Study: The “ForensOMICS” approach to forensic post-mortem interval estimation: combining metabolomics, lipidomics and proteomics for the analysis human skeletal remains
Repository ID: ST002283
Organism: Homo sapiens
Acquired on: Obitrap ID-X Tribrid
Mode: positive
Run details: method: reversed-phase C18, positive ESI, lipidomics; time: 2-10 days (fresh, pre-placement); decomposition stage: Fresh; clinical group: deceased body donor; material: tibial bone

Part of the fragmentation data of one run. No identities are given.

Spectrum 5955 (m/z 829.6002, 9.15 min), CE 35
      m/z       int
-------------------
 184.0736      1000
 185.0771       221
 532.4106       164
 530.3939       163
 529.3911       134
 547.3335       124
 531.4075       104
 602.5262        98
 124.9999        92
 496.3738        80
 713.5321        79
  95.0854        78
 552.5109        66
 495.3689        59

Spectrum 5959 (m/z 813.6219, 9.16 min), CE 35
      m/z       int
-------------------
 184.0736      1000
 813.6200       343
 125.0000        65
  89.0598        33
 531.3658        28
 133.0861        24

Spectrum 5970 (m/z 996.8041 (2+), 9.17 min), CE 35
      m/z       int
-------------------
 577.5193      1000
 867.7058       650
 927.7635       629
 601.5197       452
 273.1854       413
 697.5051       321
 885.7164       305
 339.2903       297
 603.5348       292
 173.4553       278
 355.0710       235
 493.3907       219
 173.4649       191
 585.4500       184

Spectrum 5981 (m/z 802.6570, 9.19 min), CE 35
      m/z       int
-------------------
 503.3738      1000
 184.0735       866
 603.5353       209
 339.2900       163
 165.0911       144
 185.0770       117
 393.3013        71
 123.0805        70
 124.9999        57
 529.3896        52
 239.1280        49
  95.0855        45
 505.3891        45
 137.0961        42

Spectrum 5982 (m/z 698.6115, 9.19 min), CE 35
      m/z       int
-------------------
 369.3557      1000
 147.1179       112
 161.1337        92
 239.0969        84
 135.1179        80
  95.0862        77
 109.1020        73
 225.0449        72
  81.0704        60
 299.0644        60
 175.1494        47
 277.2186        46
 259.2443        38
 123.1178        38

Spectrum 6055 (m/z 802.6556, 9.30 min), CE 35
      m/z       int
-------------------
 184.0737      1000
 503.3746       639
 603.5355       119
 185.0771       116
 339.2902       106
 165.0913        78
 393.3019        64
 125.0000        64
 123.0806        30
 505.3906        27
 501.3581        25
 239.1283        21

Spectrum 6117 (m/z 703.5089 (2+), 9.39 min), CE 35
      m/z       int
-------------------
 133.0859      1000
 177.1122       469
 221.1385       312
 173.4555       169
 341.3418       149
 199.1255       138
 147.3561       136
 686.5108       119
 283.1754       109
 309.1912       103
1124.8265       103
 385.3698        94
 173.4647        87
 131.0701        87

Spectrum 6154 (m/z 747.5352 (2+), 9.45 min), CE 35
      m/z       int
-------------------
 133.0859      1000
 177.1123       474
 173.4631       474
 221.1385       240
 747.5383       199
 199.1252       189
 173.4536       188
 341.3427       164
 739.0210       101
 131.0703        97
1048.6538        94
 960.5920        93
 739.5245        93
 353.2173        81

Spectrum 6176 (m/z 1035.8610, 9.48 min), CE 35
      m/z       int
-------------------
 604.5394      1000
 603.5327       560
 529.2097       544
 470.5375       534
 605.5487       459
 613.4875       452
 130.8943       398
 138.0368       364
 150.9883       351
 230.9340       344
 149.0249       335
 194.9098       324

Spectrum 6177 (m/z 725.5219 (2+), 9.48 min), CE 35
      m/z       int
-------------------
 133.0860      1000
 177.1123       607
 173.4551       535
 173.4647       486
 221.1384       285
 199.1257       196
 353.2192       164
 916.5688       163
 385.3684       154
1169.8484       145
 341.3435       133
1213.8820       130
1124.8250       128
 960.5948       110

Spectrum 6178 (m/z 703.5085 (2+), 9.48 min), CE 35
      m/z       int
-------------------
 133.0859      1000
 177.1122       378
 173.4546       197
 147.3604       193
 221.1386       188
 173.4641       177
 199.1255       105
 341.3419       101
 147.3498        88
 265.1642        88
 695.4984        85
 385.3692        85
 147.3393        80
 960.5927        78

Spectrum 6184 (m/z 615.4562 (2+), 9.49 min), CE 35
      m/z       int
-------------------
 133.0858      1000
 177.1122       552
 173.4583       440
 221.1386       335
 147.3615       195
 341.3414       172
 199.1252       144
 606.9407       143
 784.4926       121
 117.0910       120
 147.3516       118
 243.1512       112
 598.4612       111
 948.7212        87

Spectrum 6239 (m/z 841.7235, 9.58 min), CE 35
      m/z       int
-------------------
 184.0736      1000
 124.9998        62
 133.0860        35
  89.0596        27
 547.4735        20

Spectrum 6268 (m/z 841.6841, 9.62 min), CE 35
      m/z       int
-------------------
 184.0735      1000
 841.6851       134
 587.4684        52
 547.4730        47
 124.9999        46
  89.0596        37
 133.0860        36
 277.2169        22
 559.4349        21

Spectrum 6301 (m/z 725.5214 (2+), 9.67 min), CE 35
      m/z       int
-------------------
 133.0858      1000
 177.1122       642
 173.4576       339
 221.1385       274
 199.1254       173
 341.3419       152
 147.3621       146
 385.3682       138
 725.5219       136
 717.5113       113
 309.1912       111
 147.3517       106
1081.7976        93
 353.2180        93

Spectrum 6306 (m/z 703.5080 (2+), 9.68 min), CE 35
      m/z       int
-------------------
 173.4604      1000
 133.0858       955
 177.1123       441
 221.1385       237
 199.1255       139
 694.9938       115
 175.0965       107
 297.3154       106
 265.1649        95
 695.4977        91
 917.5733        90
1168.8483        89
1029.2781        85
 341.3407        79

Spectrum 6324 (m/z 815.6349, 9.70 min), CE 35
      m/z       int
-------------------
 184.0735      1000
 124.9998        62
 815.6380        27

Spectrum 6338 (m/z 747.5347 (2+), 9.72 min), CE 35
      m/z       int
-------------------
 133.0860      1000
 173.4593       591
 177.1122       567
 221.1386       214
 147.3634       213
 199.1253       201
 739.0204       200
 147.3533       162
 385.3693       135
1080.7997       131
 916.5656       127
 341.3414       127
 173.4673       118
 961.5954       117

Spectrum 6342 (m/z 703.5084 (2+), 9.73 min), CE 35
      m/z       int
-------------------
 133.0860      1000
 173.4612       743
 177.1124       508
 221.1388       277
 341.3428       210
 199.1256       164
1124.8260       125
1168.8434       124
 353.2187       120
 309.1923       111
 872.5381       104
 265.1655       100
 385.3700        90
1081.7931        89

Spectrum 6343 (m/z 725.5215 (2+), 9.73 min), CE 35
      m/z       int
-------------------
 133.0859      1000
 173.4603       655
 177.1122       482
 221.1387       309
 385.3673       138
1124.8258       125
1169.8516       115
 199.1250       105
 717.5056       105
1080.7893       100
 175.0964        94
 725.5238        93
1212.8693        89
1048.6473        86

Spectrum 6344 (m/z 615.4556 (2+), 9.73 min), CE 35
      m/z       int
-------------------
 173.4611      1000
 133.0859       791
 177.1123       414
 221.1389       176
 598.4629       106
 385.3683        81
 723.4403        81
1152.4662        79
 341.3436        76
 134.0892        74
1167.9164        73
 772.7438        72
 397.2436        72
 415.2576        71

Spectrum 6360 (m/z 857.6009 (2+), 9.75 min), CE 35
      m/z       int
-------------------
 559.4353      1000
 547.4720       730
 587.4668       476
 277.2166       342
 179.1434       297
 603.5347       222
 561.4509       186
 615.4977       167
 173.4592       155
 221.1540       151
 613.4818       128
 742.5662       100
 770.5984        78
 841.6892        63

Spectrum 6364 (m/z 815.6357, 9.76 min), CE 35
      m/z       int
-------------------
 184.0735      1000
 815.6385       266
 124.9998        55
 533.4211        52
 559.4362        50
 277.2164        21
 221.1538        20

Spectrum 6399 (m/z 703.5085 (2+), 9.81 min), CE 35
      m/z       int
-------------------
 133.0860      1000
 173.4630       731
 177.1124       449
 221.1385       289
 335.2194       240
 173.4538       232
 341.3428       141
 694.9968       133
 385.3689       110
 916.5708       102
1338.5792        99
 161.1169        98
 397.2423        98
1124.8214        91

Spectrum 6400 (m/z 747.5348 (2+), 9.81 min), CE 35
      m/z       int
-------------------
 133.0859      1000
 177.1122       504
 173.4608       457
 221.1386       319
 199.1253       223
1213.8777       143
 147.3520       118
 147.3626       111
 147.3730       106
 131.0700       102
 251.6649       101
 243.1522        98
 739.5237        94
 960.5904        93

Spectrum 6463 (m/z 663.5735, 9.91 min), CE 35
      m/z       int
-------------------
 495.2669      1000
 439.2043       722
 607.3918       573
 551.3291       551
 327.0783       428
 383.1416       426
 369.3522        50
 534.6180        32
  99.8768        30
 162.0872        30
 379.4595        26
 151.8233        25

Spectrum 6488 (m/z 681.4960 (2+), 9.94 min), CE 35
      m/z       int
-------------------
 133.0860      1000
 173.4599       638
 177.1124       438
 147.3565       318
 221.1389       234
 664.4579       221
 385.3698       157
 147.3672       149
 341.3417       148
 147.3463       133
 552.3322       129
 521.4589       117
 907.6462       108
1332.7816       108

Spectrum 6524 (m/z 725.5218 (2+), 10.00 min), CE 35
      m/z       int
-------------------
 133.0859      1000
 173.4637       533
 177.1122       500
 173.4542       303
 221.1385       229
 341.3421       216
 199.1253       167
 385.3697       131
1257.9020       116
1080.7999       114
1168.8461       109
 828.5205       101
 353.2185        98
1213.8785        97

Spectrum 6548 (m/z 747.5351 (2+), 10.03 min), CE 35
      m/z       int
-------------------
 133.0860      1000
 177.1122       540
 173.4636       322
 147.3595       275
 221.1381       239
 173.4547       182
 147.3701       134
 309.1912       130
 147.3491       116
 916.5619       107
 385.3695        99
1256.8977        98
 147.3408        96
 397.2439        94

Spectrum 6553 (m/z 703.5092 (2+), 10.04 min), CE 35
      m/z       int
-------------------
 133.0859      1000
 177.1123       484
 173.4643       444
 173.4546       428
 221.1386       348
 229.6516       166
 341.3429       156
 694.9958       152
1124.8198       116
 385.3679       113
1115.5149       106
 397.2427       106
 872.5383       104
1125.8402       102

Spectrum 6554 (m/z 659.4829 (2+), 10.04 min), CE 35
      m/z       int
-------------------
 133.0859      1000
 173.4619       765
 177.1122       552
 221.1385       280
 353.2184       139
 341.3419       131
 650.9681       118
 642.4862       113
 385.3680       112
 916.5696       104
 283.1756       102
 199.1252       100
1037.7839        99
 243.1515        98

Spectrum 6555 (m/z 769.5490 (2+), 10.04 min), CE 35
      m/z       int
-------------------
 133.0860      1000
 177.1123       519
 221.1385       342
 468.3778       282
 173.4634       274
 769.5469       232
 496.4085       193
 147.3614       189
 341.3426       181
 467.3745       172
 580.5385       170
 385.3690       143
 199.1255       137
 173.4539       124

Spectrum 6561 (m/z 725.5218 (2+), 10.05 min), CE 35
      m/z       int
-------------------
 173.4623      1000
 133.0859       900
 177.1122       438
 173.4529       221
 341.3420       218
 221.1389       179
 353.2189       132
 385.3687       130
 309.1913       116
 134.0894       115
 725.5178       114
1213.8816       112
 265.1646       112
1124.8295       112

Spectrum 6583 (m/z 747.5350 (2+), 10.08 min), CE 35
      m/z       int
-------------------
 133.0859      1000
 173.4585       866
 177.1123       425
 221.1386       285
 341.3417       203
 739.5275       122
 199.1257        96
1004.6245        94
1168.8451        77
 872.5484        76
 916.5698        76
1257.9170        75
 243.1519        71
 828.5153        66

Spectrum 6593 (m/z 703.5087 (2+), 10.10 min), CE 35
      m/z       int
-------------------
 133.0859      1000
 177.1124       516
 173.4572       403
 221.1386       295
 147.3604       222
 341.3421       147
 385.3687       141
 199.1254       133
 134.0895       128
 147.3500       116
1124.8169       110
 872.5391       107
 694.9991       106
 353.2177        94

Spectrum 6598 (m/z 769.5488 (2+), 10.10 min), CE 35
      m/z       int
-------------------
 133.0860      1000
 177.1123       522
 173.4560       400
 221.1386       239
 173.4656       164
 341.3423       153
 769.5477       130
1212.8708       104
 265.1653       100
 385.3700        86
 960.5940        86
 496.4098        84
1345.9574        81
 243.1517        78

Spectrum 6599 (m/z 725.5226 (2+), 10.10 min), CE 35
      m/z       int
-------------------
 133.0859      1000
 173.4566       710
 177.1122       353
 221.1384       218
 173.4661       212
 725.5181       133
 341.3425       126
 385.3693       102
 199.1253        99
 243.1515        96
 297.3150        91
 916.5652        83
 437.4835        77
 175.0973        72

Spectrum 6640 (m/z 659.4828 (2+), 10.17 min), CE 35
      m/z       int
-------------------
 133.0860      1000
 173.4567       475
 177.1123       408
 221.1386       221
 173.4662       132
 199.1252       127
 642.4879       126
 341.3426       118
 828.5148       112
 117.0909        98
 131.0704        94
 385.3693        94
 283.1761        80
1080.8004        77

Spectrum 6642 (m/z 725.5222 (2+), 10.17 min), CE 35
      m/z       int
-------------------
 133.0859      1000
 177.1122       460
 173.4622       298
 221.1385       234
 341.3425       164
 725.5217       154
 385.3689       139
 147.3567       129
 199.1256       111
 265.1653       100
1004.6219        90
 309.1913        88
 353.2181        88
 175.0969        88

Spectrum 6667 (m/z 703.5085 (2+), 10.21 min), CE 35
      m/z       int
-------------------
 133.0859      1000
 173.4570       803
 177.1122       365
 221.1383       243
 173.4663       151
 341.3420       143
 229.6521       105
 353.2196        98
 199.1259        86
 243.1514        67
 385.3695        65
1076.2322        63
 635.5525        62
 872.5427        61

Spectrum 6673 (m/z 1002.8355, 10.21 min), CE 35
      m/z       int
-------------------
 605.5509      1000
 577.5197       761
 111.0917       654
 339.2905       607
 463.5637       601
 575.5037       582
 790.1365       574
 683.5242       535
 665.3834       528
 320.8154       516
 938.1298       504
 109.1012       461
 252.2986       448
 121.1013       441

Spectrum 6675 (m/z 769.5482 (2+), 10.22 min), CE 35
      m/z       int
-------------------
 133.0859      1000
 177.1123       520
 173.4634       384
 147.3614       228
 769.5469       210
 173.4540       182
 341.3419       181
 221.1388       154
 761.5352       153
 147.3521       139
 199.1246       123
 147.3412       112
 265.1632       104
 147.3718       102

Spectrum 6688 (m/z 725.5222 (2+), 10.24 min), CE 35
      m/z       int
-------------------
 133.0858      1000
 177.1120       462
 221.1381       313
 173.4638       287
 147.3558       268
 173.4544       231
 341.3425       174
 265.1648       123
 147.3662       122
1124.8186       122
 960.5934       121
 309.1917       114
 717.5082       111
 717.0078       110

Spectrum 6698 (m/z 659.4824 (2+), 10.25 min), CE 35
      m/z       int
-------------------
 173.4577      1000
 133.0859       938
 177.1122       459
 221.1382       327
 117.0909       192
 341.3429       147
 173.4667       134
 199.1256       120
 353.2170       110
 828.5124       109
 385.3675       106
 794.5240       102
 628.2002        99
 323.2332        97

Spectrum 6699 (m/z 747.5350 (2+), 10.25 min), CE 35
      m/z       int
-------------------
 133.0859      1000
 177.1123       498
 173.4556       369
 147.3558       246
 221.1384       205
 173.4652       186
 385.3692       166
 739.0254       123
1048.6453       122
 199.1249       119
 229.6513       117
 341.3430       110
 147.3660       106
 147.3445       104

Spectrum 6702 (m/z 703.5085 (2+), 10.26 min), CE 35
      m/z       int
-------------------
 133.0859      1000
 173.4624       681
 177.1122       520
 221.1387       345
 173.4532       167
 199.1256       167
 131.0699       114
 916.5659       111
 872.5406       108
 243.1509        99
 341.3435        99
1168.8445        95
 229.6522        94
 283.1765        90

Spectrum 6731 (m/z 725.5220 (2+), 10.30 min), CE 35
      m/z       int
-------------------
 133.0859      1000
 173.4601       574
 177.1123       500
 221.1387       211
 717.5083       125
 725.5236       118
 341.3416       113
1124.8243        94
 131.0703        88
 175.0968        87
 385.3699        84
1125.8333        82
 353.2182        81
1213.8729        79

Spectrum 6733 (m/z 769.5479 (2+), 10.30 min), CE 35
      m/z       int
-------------------
 133.0860      1000
 177.1123       523
 173.4588       479
 221.1387       262
 341.3420       142
 175.0967       118
 199.1255       118
 353.2177        95
1257.9028        89
 385.3688        89
 761.5343        86
1212.8809        83
 769.5470        80
1213.8748        73

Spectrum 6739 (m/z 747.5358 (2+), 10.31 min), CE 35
      m/z       int
-------------------
 133.0860      1000
 177.1123       525
 173.4570       476
 221.1385       215
 341.3422       143
 265.1647       117
 131.0703        93
1257.9020        84
 385.3687        84
 173.4665        83
 353.2178        79
 199.1256        76
 161.1173        74
1212.8773        72

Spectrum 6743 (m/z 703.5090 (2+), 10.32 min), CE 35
      m/z       int
-------------------
 133.0859      1000
 173.4626       700
 177.1123       625
 221.1384       270
 173.4536       240
1124.8264       177
 341.3420       161
 703.5070       135
 960.5891       122
 385.3687       111
 251.6656       110
 568.8574       108
 309.1915       104
1036.7678       100

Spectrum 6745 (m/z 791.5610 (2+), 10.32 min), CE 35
      m/z       int
-------------------
 133.0859      1000
 173.4636       766
 177.1124       457
 173.4541       428
 221.1385       211
 199.1256       152
1004.6203       126
1136.7037       126
 783.5478       120
 353.2167       119
 341.3428       117
 265.1653       111
 783.0462       109
 960.5911       103

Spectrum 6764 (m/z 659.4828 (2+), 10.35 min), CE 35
      m/z       int
-------------------
 133.0860      1000
 173.4577       810
 177.1122       608
 221.1386       236
 199.1252       169
 651.4717       152
 117.0911       143
 341.3430       122
 175.0965       101
 385.3698        94
 872.5430        93
1080.8024        90
 679.4097        88
 371.2287        85

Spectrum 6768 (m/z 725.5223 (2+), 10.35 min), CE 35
      m/z       int
-------------------
 173.4566      1000
 133.0859       694
 173.4657       323
 177.1123       267
 221.1388       182
 385.3688       161
 199.1247       138
 341.3438       135
 823.5108       121
 918.8048       115
 404.1021       110
 493.9332       110
 459.6147       105
 442.1700        96

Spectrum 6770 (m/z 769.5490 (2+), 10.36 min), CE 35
      m/z       int
-------------------
 173.4605      1000
 133.0860       346
 177.1123       201
 598.2361        86
 309.1904        79
1174.1605        73
 379.9313        67
1245.4879        66
 224.4550        65
 221.1378        64
 350.6632        63
 208.9468        59
 326.3554        58
 191.4906        55

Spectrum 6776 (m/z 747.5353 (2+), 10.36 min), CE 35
      m/z       int
-------------------
 133.0860      1000
 173.4572       647
 177.1123       531
 221.1385       276
 199.1256       189
 341.3431       162
 739.5231       116
 309.1913       113
 960.5935       111
 385.3679       102
 353.2180       101
1257.9052        90
 872.5427        88
1168.8579        86

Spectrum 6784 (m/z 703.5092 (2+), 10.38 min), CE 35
      m/z       int
-------------------
 133.0859      1000
 177.1123       560
 173.4584       379
 221.1385       219
 147.3577       207
 309.1911       167
 199.1251       144
 385.3693       129
 265.1656       128
 341.3419       124
 134.0891       118
 695.4946       104
1124.8193       100
1168.8429        86

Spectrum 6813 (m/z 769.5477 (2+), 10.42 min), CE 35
      m/z       int
-------------------
 133.0859      1000
 173.4570       550
 177.1123       537
 221.1387       268
 769.5457       208
 341.3418       167
 353.2177       159
 199.1254       130
 131.0702       115
 761.5331       108
 265.1649       106
 283.1755       104
 173.4664       104
 761.0338        97

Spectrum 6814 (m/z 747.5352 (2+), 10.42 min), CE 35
      m/z       int
-------------------
 133.0859      1000
 177.1122       515
 221.1384       255
 173.4568       213
 341.3421       147
 147.3575       125
1301.9354       121
 747.5413       118
 199.1257        97
 739.5215        93
 353.2179        89
 385.3675        84
 251.6655        83
 960.5942        82

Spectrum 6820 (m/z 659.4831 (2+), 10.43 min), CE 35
      m/z       int
-------------------
 133.0859      1000
 173.4574       540
 177.1123       536
 221.1384       213
 173.4667       110
 642.4861       104
 117.0910       104
 199.1253        97
 341.3415        95
 353.2183        93
 385.3691        87
 283.1740        80
 828.5165        80
 784.4913        74

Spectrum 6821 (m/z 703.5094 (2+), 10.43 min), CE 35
      m/z       int
-------------------
 133.0859      1000
 177.1122       448
 173.4562       325
 221.1383       208
 147.3612       178
 147.3514       138
 385.3689       126
 686.5164       121
 341.3429       120
1168.8412       110
 173.4656       109
 265.1644       108
1124.8215       107
 872.5423        95

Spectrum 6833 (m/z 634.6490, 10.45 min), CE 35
      m/z       int
-------------------
 266.2849      1000
 616.6400       469
 634.6499       437
 368.3904       292
 265.2726       142
 264.2693       114
 284.2955       104
 268.3005        94
  95.0856        29
 294.3162        25
  83.0856        24
  97.1010        21
  81.0700        21

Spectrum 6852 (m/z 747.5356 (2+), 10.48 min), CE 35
      m/z       int
-------------------
 133.0859      1000
 177.1122       525
 221.1385       326
 173.4571       208
 341.3421       192
 739.5243       161
 199.1253       152
 385.3689       131
 353.2176       129
 265.1652       109
 397.2444       109
 283.1755       107
 147.3570       105
1212.8732       105

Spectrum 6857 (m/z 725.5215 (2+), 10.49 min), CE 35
      m/z       int
-------------------
 133.0859      1000
 173.4553       732
 177.1122       617
 173.4648       533
 221.1388       208
 341.3413       161
1213.8832       143
 718.0030       124
1188.0631       119
 635.2698       110
 667.9532       108
 463.9955       107
 349.5379       102
 729.4921       100

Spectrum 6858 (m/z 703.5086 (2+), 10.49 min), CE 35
      m/z       int
-------------------
 173.4635      1000
 133.0860       903
 173.4539       518
 177.1120       341
 221.1381       169
 385.3681       164
 341.3409       137
1125.8447       114
 745.1428       109
1134.5022       107
 765.8367        97
 199.1266        96
 204.9055        94
 164.9931        73

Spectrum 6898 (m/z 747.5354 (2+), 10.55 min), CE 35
      m/z       int
-------------------
 133.0859      1000
 173.4572       507
 177.1123       442
 147.3546       250
 221.1386       232
 147.3650       159
 341.3426       138
 739.5216       137
 147.3743       128
 731.7831       108
1048.6461       106
 199.1258       104
1004.6089       100
 397.2438        96

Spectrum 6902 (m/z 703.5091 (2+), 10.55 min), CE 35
      m/z       int
-------------------
 133.0859      1000
 173.4610       710
 177.1122       526
 221.1385       289
 385.3695       141
 695.4973       125
 353.2167       121
 265.1645       120
 341.3424       117
 134.0893       107
 199.1256        95
 916.5688        89
 309.1909        87
 767.4644        80

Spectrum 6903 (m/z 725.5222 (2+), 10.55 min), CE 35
      m/z       int
-------------------
 133.0859      1000
 173.4642       636
 173.4545       471
 177.1123       469
 221.1385       228
 960.5975       145
 717.5061       144
1124.8158       134
 725.5186       129
 341.3433       128
1080.7744       128
 385.3686       125
 199.1254       121
 243.1528       119

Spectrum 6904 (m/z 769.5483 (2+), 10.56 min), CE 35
      m/z       int
-------------------
 133.0859      1000
 177.1121       553
 173.4643       485
 173.4546       433
 221.1384       292
 341.3419       181
 769.5463       128
 385.3704       126
1092.6696       119
1257.9060       108
 229.6513        87
 309.1916        87
 175.0965        83
 131.0704        79

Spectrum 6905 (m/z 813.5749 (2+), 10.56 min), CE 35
      m/z       int
-------------------
 177.1121      1000
 173.4569       783
 221.1385       524
 147.3584       460
 813.5680       308
 341.3412       249
 147.3486       234
 199.1260       189
1136.6996       186
 175.0964       180
 309.1920       179
 830.8215       169
 385.3690       161
 147.3687       158

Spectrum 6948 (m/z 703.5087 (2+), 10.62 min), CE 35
      m/z       int
-------------------
 133.0859      1000
 177.1122       503
 173.4636       435
 221.1384       269
 173.4540       237
 199.1254       162
 341.3427       128
 385.3673       111
1124.8226       104
 265.1645       101
 175.0969        99
 134.0893        89
1169.8445        83
 131.0702        83

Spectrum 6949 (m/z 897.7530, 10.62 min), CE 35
      m/z       int
-------------------
 615.4991      1000
 897.7450       673
 277.2165       240
 603.5357       204
 351.2539        88
 179.1431        66
 339.2901        65
 295.2271        60
  95.0854        49
 161.1325        44
 135.1167        43
  93.0698        42
 151.1117        40
 107.0855        37

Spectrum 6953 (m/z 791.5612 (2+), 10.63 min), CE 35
      m/z       int
-------------------
 133.0859      1000
 177.1123       421
 173.4560       367
 221.1385       258
 791.5703       151
 173.4654       138
 341.3423       121
 493.3893       103
 353.2178        98
1213.8782        92
 199.1252        92
 603.5339        90
 265.1655        88
1257.9235        75

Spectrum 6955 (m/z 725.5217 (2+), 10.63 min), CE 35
      m/z       int
-------------------
 133.0859      1000
 177.1121       453
 173.4592       332
 221.1384       189
 341.3426       154
 147.3527       133
 199.1254       121
 960.5987       121
 353.2169       109
 725.5215       104
 175.0968       102
 147.3631        92
 265.1646        82
 131.0701        81

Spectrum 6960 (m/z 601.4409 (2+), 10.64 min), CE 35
      m/z       int
-------------------
 173.4615      1000
 133.0859       589
 177.1122       387
 221.1386       175
 134.0892       141
 603.5369       140
 416.2580        91
 313.3091        87
 958.5001        74
 221.6410        72
 283.1746        71
 885.2935        70
1046.8628        70
 829.9329        69

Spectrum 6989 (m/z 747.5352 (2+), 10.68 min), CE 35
      m/z       int
-------------------
 173.4623      1000
 133.0859       951
 177.1121       397
 221.1386       277
 173.4528       220
 341.3423       146
1376.0555        97
 385.3687        92
1004.6243        90
1051.8492        88
 960.5966        87
 134.0892        84
1171.6331        84
 175.0969        82

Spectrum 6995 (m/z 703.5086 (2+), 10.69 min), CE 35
      m/z       int
-------------------
 133.0859      1000
 177.1122       446
 173.4638       415
 173.4543       290
 221.1387       268
 341.3426       135
 353.2179        89
 385.3695        85
1125.8289        85
 175.0968        84
1256.9054        84
 309.1907        84
1168.8550        83
 916.5674        81

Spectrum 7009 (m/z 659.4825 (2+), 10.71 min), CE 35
      m/z       int
-------------------
 133.0858      1000
 173.4615       717
 177.1123       505
 147.3585       365
 221.1386       198
 173.4525       185
 117.0909       173
 460.2806       173
 147.3482       170
 147.3696       156
 341.3423       151
1283.5646       142
 814.0723       138
 353.2166       136

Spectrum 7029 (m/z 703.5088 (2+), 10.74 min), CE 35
      m/z       int
-------------------
 133.0859      1000
 173.4560       876
 177.1122       522
 173.4655       356
 221.1385       164
 341.3424       157
1213.8811       117
 199.1250       115
 309.1909       102
 283.1756        98
 828.5214        97
 699.5823        96
 355.7933        89
1018.1041        86

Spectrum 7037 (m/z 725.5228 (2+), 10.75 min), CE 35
      m/z       int
-------------------
 133.0859      1000
 177.1123       535
 173.4578       502
 147.3558       249
 221.1385       156
 175.0968       131
 987.5958       113
 147.3650       110
 725.5208       101
 147.3355        90
 717.0073        89
 147.3462        88
 147.3762        88
1168.8494        88

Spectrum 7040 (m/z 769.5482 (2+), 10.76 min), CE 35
      m/z       int
-------------------
 133.0859      1000
 173.4623       924
 177.1123       540
 221.1385       384
 341.3421       292
 173.4536       165
 761.5352       144
 199.1255       131
 243.1515       125
 769.5463       117
1205.7157        99
 530.9445        93
 886.9972        90
 556.5425        84

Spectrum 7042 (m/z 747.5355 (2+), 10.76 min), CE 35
      m/z       int
-------------------
 133.0859      1000
 177.1122       500
 173.4634       375
 221.1387       260
 173.4538       171
 341.3418       148
 353.2173       136
1169.8518        99
 385.3686        86
 283.1755        82
1213.8724        81
1256.9050        80
 739.0213        79
 199.1258        79

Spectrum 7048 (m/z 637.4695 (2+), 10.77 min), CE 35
      m/z       int
-------------------
 133.0859      1000
 177.1123       487
 173.4636       458
 221.1386       389
 173.4541       283
 117.0910       219
 341.3426       187
 628.9542       141
1036.7684       137
 740.4637       128
 131.0705       125
 931.6823       122
 243.1517       112
 309.1906       108

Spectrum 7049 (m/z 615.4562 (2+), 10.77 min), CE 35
      m/z       int
-------------------
 133.0859      1000
 177.1123       431
 173.4578       281
 221.1386       244
 598.4613       130
 147.3604       128
 117.0910       123
 385.3687       113
 341.3427       108
 353.2171       100
 992.7444        91
 199.1256        89
 635.3849        83
 283.1743        78

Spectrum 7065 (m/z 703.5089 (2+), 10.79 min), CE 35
      m/z       int
-------------------
 133.0859      1000
 177.1123       432
 221.1386       285
 173.4568       241
 341.3420       180
 385.3689       148
 147.3549       124
 694.9960       110
 243.1516       103
 695.4955       100
 199.1252        90
 916.5695        90
 309.1909        86
 397.2466        86

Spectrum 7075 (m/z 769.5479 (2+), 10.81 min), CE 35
      m/z       int
-------------------
 133.0859      1000
 173.4624       593
 177.1122       471
 221.1388       280
 341.3419       177
 769.5431       146
 173.4530       146
 385.3692       135
 251.6659       117
 761.5345       105
 199.1254       103
1004.6229        82
 265.1649        81
1213.8818        81

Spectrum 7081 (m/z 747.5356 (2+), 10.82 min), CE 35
      m/z       int
-------------------
 133.0859      1000
 173.4643       694
 173.4546       665
 177.1123       476
 747.5402       361
 221.1387       267
 199.1256       221
1143.1272       161
 947.7588       132
 385.3682       132
 238.9366       129
 735.4645       125
 343.2155       111
 182.5845       105

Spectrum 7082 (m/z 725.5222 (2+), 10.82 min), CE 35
      m/z       int
-------------------
 133.0860      1000
 173.4550       719
 173.4647       580
 177.1124       413
 221.1390       253
 452.3831       158
 425.3637       123
 426.3656       123
1212.3422       111
 219.1234       107
 341.3413       103
 621.7067       102
 155.0987       100
 784.4901        98

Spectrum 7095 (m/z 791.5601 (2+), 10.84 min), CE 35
      m/z       int
-------------------
 133.0860      1000
 173.4555       761
 177.1122       497
 173.4649       437
 221.1387       399
 791.5640       179
 265.1642       172
 309.1910       170
1212.8661       141
1092.6763       128
 371.1975       122
 500.0430       119
1150.2417       116
1515.6501       116

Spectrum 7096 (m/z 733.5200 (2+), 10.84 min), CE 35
      m/z       int
-------------------
 133.0859      1000
 177.1124       430
 173.4626       406
 147.3575       270
 221.1386       218
 199.1256       157
 147.3676       133
 313.3104       127
 147.3470       120
 173.4536       119
 243.1524       109
 283.1768       108
 255.1828        95
 309.1923        92

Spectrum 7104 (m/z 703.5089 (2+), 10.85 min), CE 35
      m/z       int
-------------------
 133.0859      1000
 173.4572       551
 177.1122       452
 221.1384       292
 341.3425       183
 265.1650       125
 703.5091        91
1125.8214        82
 199.1253        78
 353.2182        78
 695.5005        78
 243.1515        75
 811.5008        74
1169.8534        72

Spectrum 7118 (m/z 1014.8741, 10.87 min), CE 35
      m/z       int
-------------------
 603.5352      1000
 967.5944       586
 111.0916       574
 207.2306       561
 240.8156       511
 135.1602       510
 213.0060       490
 253.1078       477
 225.2348       477
 152.1153       475
 239.9876       445
 109.8709       393
 131.8584       384
 131.9936       360
